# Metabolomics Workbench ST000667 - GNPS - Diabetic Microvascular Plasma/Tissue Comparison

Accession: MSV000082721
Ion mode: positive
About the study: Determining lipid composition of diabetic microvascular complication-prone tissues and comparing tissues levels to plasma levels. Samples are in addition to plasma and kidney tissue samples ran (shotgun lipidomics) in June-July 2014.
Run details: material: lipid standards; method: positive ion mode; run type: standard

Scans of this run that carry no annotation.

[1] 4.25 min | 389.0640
ProductMz  RelativeIntensity
116.968  25.05
129.055  2.43
134.979  3.91
152.989  2.07
195.036  100.00
371.055  18.43
372.320  4.42
389.064  7.92

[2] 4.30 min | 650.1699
ProductMz  RelativeIntensity
135.062  64.99
197.079  18.35
326.966  45.17
388.979  28.08
477.053  78.66
539.017  26.12
539.063  73.54
555.049  23.95
555.097  43.29
650.168  100.00

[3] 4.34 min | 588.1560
ProductMz  RelativeIntensity
135.062  38.72
326.965  64.55
403.034  16.59
415.035  60.35
465.053  14.86
477.052  100.00
481.076  18.46
493.082  42.24
553.119  17.94
588.156  59.77

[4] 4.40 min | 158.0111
ProductMz  RelativeIntensity
54.988  5.66
56.966  6.43
57.937  8.20
71.953  3.81
80.974  11.30
95.087  4.38
98.981  100.00
140.003  9.03
143.070  4.29
158.015  4.51

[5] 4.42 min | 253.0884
ProductMz  RelativeIntensity
59.063  41.21
88.938  2.87
114.952  2.84
116.968  77.29
134.978  7.11
152.989  3.16
195.036  100.00
253.090  11.65

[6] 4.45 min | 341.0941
ProductMz  RelativeIntensity
59.062  4.72
91.054  4.54
165.073  5.92
229.034  6.86
236.937  4.26
259.061  10.88
265.062  13.00
280.925  11.07
281.047  12.10
341.091  100.00

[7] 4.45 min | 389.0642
ProductMz  RelativeIntensity
116.968  28.17
134.978  5.15
152.989  2.27
195.036  100.00
371.054  23.01
389.064  7.64

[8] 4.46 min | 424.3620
ProductMz  RelativeIntensity
89.061  15.30
129.088  4.75
133.086  16.89
149.027  17.87
195.126  7.31
239.149  100.00
247.243  6.58
407.236  10.55
407.337  62.99
424.356  92.63

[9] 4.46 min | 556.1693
ProductMz  RelativeIntensity
223.063  51.90
225.041  17.19
281.051  51.90
297.084  44.85
299.078  23.80
355.073  64.01
357.061  17.85
371.099  50.54
373.094  19.21
556.172  100.00

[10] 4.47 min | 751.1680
ProductMz  RelativeIntensity
59.063  22.01
480.914  4.49
486.817  3.38
586.806  3.72
626.044  2.56
626.800  6.40
628.984  11.55
644.946  2.60
714.125  2.73
751.169  100.00

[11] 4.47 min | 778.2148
ProductMz  RelativeIntensity
223.063  14.87
281.051  10.55
297.090  6.25
341.014  5.88
355.069  61.67
371.100  47.41
429.090  23.60
445.115  13.37
447.099  9.09
778.212  100.00

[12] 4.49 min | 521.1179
ProductMz  RelativeIntensity
195.036  17.83
207.033  36.23
223.064  100.00
225.041  13.68
281.052  98.19
297.083  15.09
299.063  37.38
400.941  17.90
400.989  7.31
521.122  16.25

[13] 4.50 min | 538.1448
ProductMz  RelativeIntensity
207.031  33.67
209.011  4.35
223.064  100.00
225.042  14.15
281.051  79.54
297.082  11.63
299.061  33.35
503.107  9.93
521.116  40.65
538.145  29.64

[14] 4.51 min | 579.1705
ProductMz  RelativeIntensity
59.062  93.43
332.926  41.85
356.075  34.62
361.344  52.34
436.954  38.36
450.983  48.72
472.166  29.91
474.971  100.00
519.034  41.81
519.305  83.62

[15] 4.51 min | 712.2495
ProductMz  RelativeIntensity
314.985  36.04
381.138  27.59
455.151  31.45
539.019  44.60
601.033  83.45
617.061  51.17
677.093  22.28
677.212  100.00
677.237  31.62
712.251  41.97

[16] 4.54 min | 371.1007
ProductMz  RelativeIntensity
116.968  65.69
129.052  20.41
184.853  14.82
195.035  100.00
250.977  18.97
268.953  28.24
311.004  17.16
329.009  51.57
353.045  22.49
355.068  19.75

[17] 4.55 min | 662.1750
ProductMz  RelativeIntensity
135.062  4.28
343.068  5.02
400.984  87.11
418.997  7.57
477.051  19.18
489.054  100.00
539.067  4.60
551.067  9.11
555.100  10.71
662.173  30.15

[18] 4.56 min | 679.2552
ProductMz  RelativeIntensity
303.308  23.59
304.313  11.86
321.319  33.95
323.328  15.62
338.343  88.12
339.344  100.00
340.344  90.17
341.349  32.80
342.093  18.16
679.258  75.68

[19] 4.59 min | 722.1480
ProductMz  RelativeIntensity
135.064  6.35
147.065  2.91
460.952  57.67
522.962  9.83
537.023  7.54
549.022  100.00
611.039  31.35
627.068  21.03
687.096  6.01
722.141  40.72

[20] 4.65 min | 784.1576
ProductMz  RelativeIntensity
135.062  7.82
460.951  21.62
522.968  14.64
611.036  100.00
673.052  5.90
689.083  6.33
749.119  2.14
784.158  33.72

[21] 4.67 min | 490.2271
ProductMz  RelativeIntensity
133.065  6.33
161.096  100.00
207.031  7.10
225.043  3.13
295.104  26.49
313.114  17.58
383.152  3.87
401.987  3.63
455.194  10.48
490.227  40.50

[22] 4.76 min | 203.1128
ProductMz  RelativeIntensity
83.000  50.63
100.986  11.71
101.009  100.00
120.943  12.82
143.020  24.40
143.057  71.44
161.065  52.59
161.968  14.83
173.108  11.51
185.131  19.82

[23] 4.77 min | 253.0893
ProductMz  RelativeIntensity
59.063  45.70
88.938  3.06
114.952  3.44
116.969  75.44
134.978  7.14
152.989  3.45
195.036  100.00
253.090  12.45

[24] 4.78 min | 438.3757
ProductMz  RelativeIntensity
89.061  16.85
133.085  20.61
149.022  11.11
177.116  6.46
195.123  6.78
239.150  78.66
421.260  14.94
421.348  24.91
421.376  14.94
438.382  100.00

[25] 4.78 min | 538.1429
ProductMz  RelativeIntensity
207.033  21.56
223.064  66.75
281.051  100.00
297.082  13.17
299.061  27.27
400.981  12.67
415.042  9.31
503.110  26.07
521.119  91.70
538.145  38.33

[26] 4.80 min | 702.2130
ProductMz  RelativeIntensity
223.063  26.95
281.051  28.64
297.083  19.30
341.018  42.09
355.070  98.83
371.102  100.00
429.089  77.73
445.120  70.70
667.176  24.79
702.212  78.61

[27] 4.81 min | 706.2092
ProductMz  RelativeIntensity
357.068  29.49
359.067  14.87
373.099  29.69
375.097  14.55
431.087  18.70
433.085  15.34
447.119  18.36
449.117  16.85
671.171  17.96
706.210  100.00

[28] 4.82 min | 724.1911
ProductMz  RelativeIntensity
135.063  30.89
400.984  86.22
462.950  44.92
462.997  54.26
539.065  47.05
551.018  72.73
551.070  100.00
613.039  33.27
613.087  20.92
629.070  29.42

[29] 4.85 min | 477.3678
ProductMz  RelativeIntensity
59.063  100.00
195.032  4.42
195.041  4.68
195.053  4.68
344.996  8.30
416.921  9.12
416.955  6.84
416.973  4.56
417.065  4.56
460.283  4.79

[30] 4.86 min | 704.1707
ProductMz  RelativeIntensity
355.069  83.15
356.070  56.15
357.068  94.09
371.101  81.84
372.102  55.42
373.099  100.00
429.087  48.71
431.086  95.70
447.117  82.28
669.173  44.53

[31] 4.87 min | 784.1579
ProductMz  RelativeIntensity
100.113  23.20
135.062  14.28
460.951  29.54
522.967  31.51
599.034  22.16
611.035  100.00
677.077  25.76
689.083  15.51
724.130  67.51
784.156  77.73

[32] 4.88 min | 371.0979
ProductMz  RelativeIntensity
59.063  27.61
116.969  21.04
129.058  19.48
195.037  78.27
250.963  15.09
266.995  18.46
267.008  34.01
310.980  20.15
329.018  15.55
355.076  100.00

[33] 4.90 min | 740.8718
ProductMz  RelativeIntensity
530.817  22.27
540.782  11.24
554.804  37.93
616.924  100.00
617.905  36.03
634.910  48.69
634.949  48.69
658.829  24.81
678.840  20.98
723.539  25.99

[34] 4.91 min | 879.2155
ProductMz  RelativeIntensity
116.969  5.95
195.035  100.00
844.231  2.65
876.368  2.70

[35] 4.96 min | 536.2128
ProductMz  RelativeIntensity
147.081  55.76
267.000  44.38
281.051  43.55
299.061  10.24
355.071  100.00
415.038  9.81
429.140  11.45
503.101  9.92
519.184  22.85
536.216  90.14

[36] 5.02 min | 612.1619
ProductMz  RelativeIntensity
207.032  7.57
223.063  21.52
266.998  11.23
281.051  83.74
297.082  42.43
299.062  24.98
355.070  100.00
371.101  40.99
595.135  18.87
612.162  70.85

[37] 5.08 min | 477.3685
ProductMz  RelativeIntensity
59.062  78.03
195.034  12.12
314.986  3.93
344.987  4.11
356.930  8.37
416.978  5.65
417.063  3.39
417.194  4.52
442.329  4.66
477.365  100.00

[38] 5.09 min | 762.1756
ProductMz  RelativeIntensity
355.069  58.30
371.098  16.31
400.984  19.71
489.052  36.57
505.082  16.94
579.109  32.40
637.092  19.62
711.128  16.42
727.142  100.00
762.166  35.69

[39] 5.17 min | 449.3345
ProductMz  RelativeIntensity
59.063  100.00
195.041  14.37
196.040  8.17
284.962  15.02
300.991  17.36
326.944  16.08
327.010  14.07
344.987  18.07
371.040  8.57
388.936  11.51

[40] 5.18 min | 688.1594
ProductMz  RelativeIntensity
281.052  14.00
355.069  21.20
400.994  15.09
415.042  21.63
489.056  18.87
505.089  23.46
563.078  16.37
637.088  25.44
653.121  63.77
688.158  100.00

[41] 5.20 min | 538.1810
ProductMz  RelativeIntensity
221.087  11.08
223.064  17.14
266.998  18.09
281.049  39.40
341.016  18.77
355.070  100.00
357.082  9.90
371.102  10.81
429.089  40.31
538.183  51.95

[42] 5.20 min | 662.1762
ProductMz  RelativeIntensity
135.062  34.47
400.985  96.04
465.050  48.51
477.053  100.00
481.079  44.56
489.058  70.80
539.069  54.15
551.071  22.01
555.098  99.07
662.174  91.70

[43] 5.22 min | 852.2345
ProductMz  RelativeIntensity
223.061  6.25
267.001  3.63
281.054  7.86
341.013  5.39
355.068  36.40
371.099  28.64
429.087  19.02
445.118  13.32
817.183  3.83
852.225  100.00

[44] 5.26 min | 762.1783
ProductMz  RelativeIntensity
281.053  10.69
355.070  39.26
371.100  23.62
400.983  12.90
415.039  16.14
489.054  31.54
563.075  12.32
579.107  21.75
727.136  59.03
762.182  100.00

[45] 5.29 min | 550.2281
ProductMz  RelativeIntensity
147.079  16.02
161.096  100.00
267.035  11.85
281.052  20.65
283.066  11.57
355.070  39.65
371.102  9.61
443.155  12.44
533.197  13.26
550.232  93.41

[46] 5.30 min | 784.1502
ProductMz  RelativeIntensity
135.062  19.90
460.949  38.16
522.965  37.94
599.043  24.94
611.037  100.00
673.052  19.87
677.078  21.23
689.078  18.81
749.122  17.72
784.159  86.13

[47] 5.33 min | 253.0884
ProductMz  RelativeIntensity
59.063  40.45
88.937  3.05
114.952  2.33
116.968  67.92
134.978  5.76
152.989  2.49
195.036  100.00
253.089  13.83

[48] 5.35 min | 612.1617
ProductMz  RelativeIntensity
207.032  9.48
223.064  28.61
266.999  5.68
281.051  100.00
297.083  67.77
299.062  28.59
355.070  80.57
373.080  9.77
595.135  26.29
612.163  48.56

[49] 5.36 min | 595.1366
ProductMz  RelativeIntensity
223.063  32.47
281.051  100.00
297.080  74.51
299.063  23.96
355.073  81.79
371.098  12.89
401.197  8.94
484.100  9.81
578.172  10.72
595.131  12.24

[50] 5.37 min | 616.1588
ProductMz  RelativeIntensity
281.051  28.59
282.051  26.46
283.048  68.02
285.047  26.27
299.078  59.38
301.068  39.18
357.067  51.27
359.064  35.64
599.130  44.97
616.160  100.00

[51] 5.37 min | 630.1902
ProductMz  RelativeIntensity
223.062  20.12
267.001  26.68
281.050  20.65
297.080  10.38
355.069  74.27
357.066  21.52
371.101  86.96
373.101  10.24
429.092  13.35
630.188  100.00

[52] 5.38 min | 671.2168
ProductMz  RelativeIntensity
59.063  17.98
271.938  8.68
478.935  15.36
546.831  12.31
547.161  12.31
564.869  8.34
566.995  8.36
654.420  17.96
654.453  8.98
671.219  100.00

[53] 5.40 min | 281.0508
ProductMz  RelativeIntensity
73.050  2.98
98.975  3.59
161.003  3.64
190.999  5.91
207.031  7.15
209.015  3.99
248.987  31.25
265.022  28.34
266.997  7.22
281.051  100.00

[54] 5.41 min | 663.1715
ProductMz  RelativeIntensity
69.046  43.09
400.973  7.24
400.994  14.00
401.975  19.58
478.053  9.49
490.050  34.18
552.083  8.50
568.087  10.35
628.140  9.07
663.170  100.00

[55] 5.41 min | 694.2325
ProductMz  RelativeIntensity
100.113  9.20
135.062  4.02
197.077  11.40
579.534  100.00
599.037  13.39
633.851  4.09
634.068  4.24
634.092  11.35
661.054  18.40
677.078  19.01

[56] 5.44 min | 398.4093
ProductMz  RelativeIntensity
59.063  100.00
149.020  5.90
257.965  2.91
340.348  6.68
340.363  6.68
363.197  6.90
363.362  11.51
381.351  9.43
381.369  11.79
398.412  44.92

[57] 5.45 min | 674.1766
ProductMz  RelativeIntensity
281.052  27.29
341.023  20.29
400.981  65.53
475.000  55.37
489.050  100.00
563.062  26.76
563.081  37.35
567.103  42.41
579.091  43.31
674.177  82.28

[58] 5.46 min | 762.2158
ProductMz  RelativeIntensity
281.053  12.07
341.020  12.16
355.072  36.52
371.101  15.95
400.981  5.63
429.089  30.35
445.126  7.80
503.107  21.96
727.142  25.54
762.209  100.00

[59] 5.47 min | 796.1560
ProductMz  RelativeIntensity
460.955  8.01
534.970  81.15
596.977  8.92
611.030  7.64
623.042  100.00
673.061  6.22
685.061  25.66
701.084  23.97
779.142  7.14
796.155  96.97

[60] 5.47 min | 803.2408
ProductMz  RelativeIntensity
59.062  21.77
411.056  1.51
432.093  1.29
474.991  1.63
504.106  4.19
680.906  1.95
743.442  5.43
803.240  100.00
